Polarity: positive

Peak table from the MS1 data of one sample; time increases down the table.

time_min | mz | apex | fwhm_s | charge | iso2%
5.46 | 492.308 | 4.1e3 | 4 | 1 | -
5.49 | 337.233 | 5.2e3 | 4 | - | -
5.49 | 395.325 | 4.0e3 | 3 | - | -
5.49 | 293.209 | 5.2e3 | 4 | - | -
5.49 | 168.026 | 3.8e3 | 8 | - | -
5.50 | 253.633 | 1.2e4 | 3 | 2 | -
5.50 | 104.107 | 7.6e3 | 3 | - | -
5.50 | 370.294 | 5.7e3 | 2 | - | -
5.50 | 279.092 | 9.7e3 | 23 | - | -
5.50 | 490.286 | 5.8e3 | 3 | 1 | -
5.50 | 199.188 | 5.6e3 | 76 | - | -
5.51 | 457.232 | 6.4e3 | 3 | - | -
5.51 | 298.044 | 3.0e4 | 2 | - | -
5.51 | 88.953 | 1.7e4 | 2 | - | -
5.51 | 101.950 | 9.5e3 | 2 | - | -
5.51 | 231.908 | 8.4e3 | 29 | - | -
5.51 | 273.956 | 6.3e3 | 6 | - | -
5.51 | 100.111 | 4.0e3 | 1 | - | -
5.51 | 77.038 | 3.7e3 | 2 | - | -
5.52 | 167.012 | 1.9e4 | 99 | - | -
5.52 | 539.208 | 9.1e3 | 3 | 1 | -
5.52 | 760.585 | 6.2e3 | 9 | - | -
5.52 | 603.534 | 3.6e3 | 71 | - | -
5.53 | 258.278 | 5.8e3 | 3 | 1 | -
5.53 | 300.288 | 5.3e3 | 3 | - | -
5.54 | 531.268 | 9.3e3 | 3 | 1 | -
5.54 | 256.168 | 4.0e3 | 3 | - | -
5.55 | 272.200 | 1.3e4 | 3 | - | -
5.55 | 370.351 | 4.5e3 | 5 | - | -
5.55 | 168.023 | 3.7e3 | 29 | - | -
5.56 | 282.907 | 3.5e3 | 2 | - | -
5.57 | 459.378 | 5.2e3 | 3 | 1 | -
5.57 | 492.309 | 4.0e3 | 4 | 1 | -
5.59 | 239.966 | 8.3e3 | 10 | - | -
5.60 | 455.386 | 7.4e3 | 3 | 1 | -
5.60 | 285.241 | 3.7e3 | 3 | - | -
5.60 | 232.609 | 6.1e3 | 3 | - | -
5.60 | 408.251 | 5.5e3 | 3 | - | -
5.60 | 508.242 | 3.7e3 | 3 | - | -
5.60 | 464.208 | 3.6e3 | 3 | - | -
5.61 | 382.316 | 9.8e3 | 3 | 1 | -
5.61 | 175.132 | 5.8e3 | 3 | - | -
5.62 | 73.532 | 4.7e3 | 115 | - | -
5.62 | 262.637 | 2.2e4 | 3 | - | -
5.62 | 295.608 | 1.8e4 | 3 | 2 | -
5.62 | 569.249 | 1.0e4 | 3 | 1 | -
5.62 | 450.295 | 8.4e3 | 3 | 1 | -
5.62 | 468.699 | 7.0e3 | 2 | - | -
5.62 | 287.617 | 6.3e3 | 3 | - | -
5.62 | 506.261 | 5.4e3 | 2 | - | -
5.62 | 536.285 | 4.4e3 | 3 | 1 | 27
5.62 | 266.157 | 4.2e3 | 3 | - | -
5.62 | 304.102 | 3.9e3 | 3 | - | -
5.62 | 149.060 | 3.8e3 | 2 | - | -
5.62 | 275.162 | 3.5e3 | 2 | 2 | -
5.63 | 487.281 | 8.6e3 | 2 | 2 | -
5.63 | 536.277 | 4.9e3 | 3 | - | -
5.63 | 287.621 | 5.9e3 | 4 | - | -
5.63 | 282.277 | 4.5e3 | 3 | 1 | -
5.64 | 357.276 | 5.5e3 | 3 | 1 | -
5.64 | 396.311 | 4.7e3 | 3 | - | -
5.65 | 492.305 | 5.4e3 | 5 | 1 | -
5.65 | 476.275 | 4.3e3 | 3 | 1 | -
5.65 | 311.257 | 6.7e3 | 3 | 1 | -
5.66 | 452.276 | 1.1e4 | 3 | 1 | -
5.67 | 518.322 | 2.6e4 | 3 | 1 | 6
5.67 | 350.254 | 5.2e3 | 5 | 1 | -
5.68 | 266.641 | 1.2e4 | 4 | 2 | -
5.68 | 278.638 | 7.7e3 | 2 | - | -
5.69 | 542.321 | 5.0e3 | 3 | 1 | -
5.69 | 125.086 | 3.5e3 | 10 | - | -
5.70 | 140.999 | 9.3e3 | 128 | - | -
5.70 | 316.320 | 3.3e3 | 3 | - | -
5.71 | 451.291 | 1.7e4 | 3 | - | -
5.71 | 627.540 | 4.0e3 | 5 | - | -
5.71 | 241.175 | 3.5e3 | 3 | - | -
5.73 | 300.289 | 3.0e4 | 3 | 1 | 4
5.73 | 284.292 | 2.0e4 | 3 | 1 | -
5.73 | 322.271 | 1.1e4 | 3 | 1 | -
5.73 | 239.966 | 7.6e3 | 2 | - | -
5.73 | 266.284 | 7.5e3 | 3 | - | -
5.73 | 229.139 | 3.4e3 | 7 | - | -
5.73 | 118.065 | 1.4e4 | 120 | - | -
5.73 | 252.269 | 6.7e3 | 3 | 1 | -
5.73 | 264.268 | 5.7e3 | 3 | - | -
5.74 | 301.296 | 4.8e3 | 3 | 1 | -
5.74 | 149.060 | 1.2e4 | 3 | - | -
5.74 | 272.933 | 7.2e3 | 3 | - | -
5.74 | 412.281 | 4.1e3 | 3 | - | -
5.76 | 272.936 | 6.5e3 | 3 | - | -
5.76 | 703.570 | 3.5e3 | 8 | 1 | -
5.76 | 358.171 | 3.5e3 | 3 | - | -
5.77 | 245.615 | 2.4e4 | 3 | 2 | -
5.77 | 447.181 | 2.3e4 | 3 | 1 | -
5.77 | 490.223 | 1.8e4 | 3 | 1 | -
5.77 | 410.265 | 1.7e4 | 3 | 1 | -
5.77 | 311.258 | 1.2e4 | 3 | 1 | -
5.77 | 452.492 | 3.8e3 | 2 | - | -
5.78 | 474.257 | 1.8e4 | 3 | 1 | -
5.78 | 434.266 | 1.3e4 | 3 | - | -
5.78 | 435.275 | 3.5e3 | 3 | - | -
5.80 | 242.285 | 1.1e4 | 4 | 1 | -
5.80 | 595.264 | 8.8e3 | 4 | 1 | -
5.80 | 492.272 | 3.6e3 | 3 | 2 | -
5.80 | 578.277 | 3.1e4 | 3 | 1 | 6
5.80 | 308.615 | 1.5e4 | 4 | 2 | -
5.80 | 275.644 | 1.1e4 | 4 | 2 | -
5.80 | 258.653 | 1.0e4 | 4 | - | -
5.80 | 300.628 | 6.6e3 | 4 | - | -
5.80 | 476.311 | 6.1e3 | 3 | 1 | -
5.80 | 513.296 | 5.9e3 | 2 | 2 | -
5.80 | 494.727 | 5.8e3 | 2 | - | -
5.80 | 532.278 | 5.0e3 | 3 | 1 | -
5.80 | 457.231 | 4.8e3 | 3 | 1 | -
5.80 | 259.150 | 4.1e3 | 5 | - | -
5.80 | 562.298 | 4.0e3 | 4 | 1 | -
5.81 | 267.139 | 3.4e4 | 4 | - | -
5.81 | 242.282 | 1.0e4 | 4 | 1 | -
5.81 | 370.356 | 5.9e3 | 20 | - | -
5.81 | 317.113 | 4.3e3 | 4 | 2 | -
5.82 | 440.275 | 4.8e3 | 4 | 1 | -
5.82 | 236.999 | 3.8e3 | 4 | - | -
5.82 | 372.510 | 4.3e3 | 2 | - | -
5.82 | 504.302 | 3.4e3 | 3 | 1 | -
5.83 | 260.641 | 7.5e3 | 4 | - | -
5.83 | 258.281 | 7.2e3 | 2 | 1 | -
5.83 | 371.265 | 3.4e3 | 21 | - | -
5.83 | 482.322 | 3.3e4 | 3 | - | -
5.83 | 258.278 | 7.0e3 | 3 | 1 | -
5.84 | 304.301 | 8.6e3 | 3 | 1 | -
5.84 | 239.966 | 7.2e3 | 10 | - | -
5.84 | 125.083 | 3.5e3 | 6 | - | -
5.84 | 277.236 | 1.2e4 | 3 | 1 | -
5.84 | 322.294 | 6.3e3 | 3 | 1 | -
5.84 | 703.578 | 3.8e3 | 6 | - | -
5.85 | 321.265 | 1.9e4 | 3 | - | -
5.85 | 325.198 | 4.6e3 | 3 | - | -
5.85 | 236.999 | 3.8e3 | 27 | - | -
5.86 | 527.130 | 7.2e3 | 4 | 1 | 11
5.86 | 361.273 | 6.4e3 | 7 | - | -
5.86 | 256.299 | 5.4e3 | 4 | - | -
5.86 | 511.156 | 1.3e4 | 4 | 1 | -
5.86 | 272.933 | 7.0e3 | 13 | - | -
5.87 | 279.233 | 4.2e3 | 3 | - | -
5.88 | 284.295 | 1.4e4 | 3 | 1 | -
5.88 | 330.302 | 1.0e4 | 3 | 1 | -
5.88 | 627.532 | 3.7e3 | 17 | - | -
5.88 | 337.274 | 1.9e4 | 3 | 1 | -
5.88 | 473.195 | 7.0e3 | 3 | - | -
5.88 | 500.271 | 4.8e3 | 3 | 1 | -
5.89 | 355.207 | 3.7e3 | 3 | - | -
5.90 | 415.352 | 2.1e4 | 3 | 1 | -
5.90 | 502.293 | 1.2e4 | 3 | 1 | -
5.90 | 303.644 | 3.4e3 | 3 | - | -
5.91 | 604.290 | 1.3e4 | 3 | 1 | 8
5.91 | 520.575 | 9.8e3 | 2 | - | -
5.91 | 321.623 | 8.2e3 | 3 | 2 | -
5.91 | 271.656 | 7.9e3 | 3 | 1 | -
5.91 | 240.099 | 6.3e3 | 3 | - | -
5.91 | 621.282 | 4.8e3 | 3 | 1 | -
5.91 | 313.633 | 3.5e3 | 3 | 2 | -
5.91 | 319.195 | 5.3e3 | 4 | - | -
5.92 | 544.337 | 2.9e4 | 3 | 1 | 5
5.92 | 566.323 | 3.4e3 | 2 | - | -
5.93 | 291.646 | 8.4e3 | 3 | 2 | -
5.93 | 291.196 | 3.9e3 | 3 | - | -
5.93 | 442.352 | 1.2e4 | 4 | 1 | -
5.94 | 440.275 | 2.8e4 | 3 | 1 | -
5.94 | 462.257 | 3.7e3 | 3 | - | -
5.94 | 239.617 | 3.9e3 | 3 | - | -
5.96 | 482.548 | 2.3e4 | 2 | - | -
5.96 | 566.275 | 1.9e4 | 3 | 1 | -
5.96 | 302.614 | 9.9e3 | 3 | 2 | -
5.96 | 583.268 | 5.6e3 | 3 | 1 | -
5.96 | 371.262 | 4.0e3 | 6 | 2 | -
5.96 | 294.629 | 4.0e3 | 2 | 2 | -
5.96 | 501.294 | 3.4e3 | 2 | 2 | -
5.96 | 505.308 | 9.6e3 | 4 | 1 | -
5.96 | 464.313 | 4.8e3 | 3 | 1 | -
5.96 | 445.233 | 4.2e3 | 4 | - | -
5.96 | 165.987 | 3.6e3 | 55 | - | -
5.97 | 526.291 | 3.2e4 | 3 | 1 | 6
5.97 | 635.251 | 4.4e3 | 3 | 1 | -
5.97 | 503.184 | 3.5e3 | 2 | - | -
5.98 | 579.291 | 5.9e3 | 4 | - | -
5.98 | 197.172 | 1.2e4 | 274 | - | -
5.98 | 652.289 | 3.6e3 | 2 | 1 | -
5.98 | 499.280 | 3.5e3 | 2 | 2 | -
5.99 | 303.648 | 2.8e4 | 3 | 2 | -
5.99 | 659.250 | 1.0e4 | 3 | 1 | -
5.99 | 590.320 | 3.3e4 | 3 | 1 | 5
5.99 | 460.281 | 3.2e4 | 3 | 1 | -
5.99 | 455.186 | 1.8e4 | 3 | 1 | -
5.99 | 603.293 | 1.8e4 | 3 | - | -
5.99 | 250.637 | 9.0e3 | 3 | 2 | -
5.99 | 497.266 | 8.3e3 | 2 | - | -
5.99 | 300.601 | 6.5e3 | 3 | - | -
5.99 | 361.271 | 6.2e3 | 4 | - | -
5.99 | 478.688 | 6.0e3 | 2 | - | -
5.99 | 496.211 | 4.9e3 | 4 | - | -
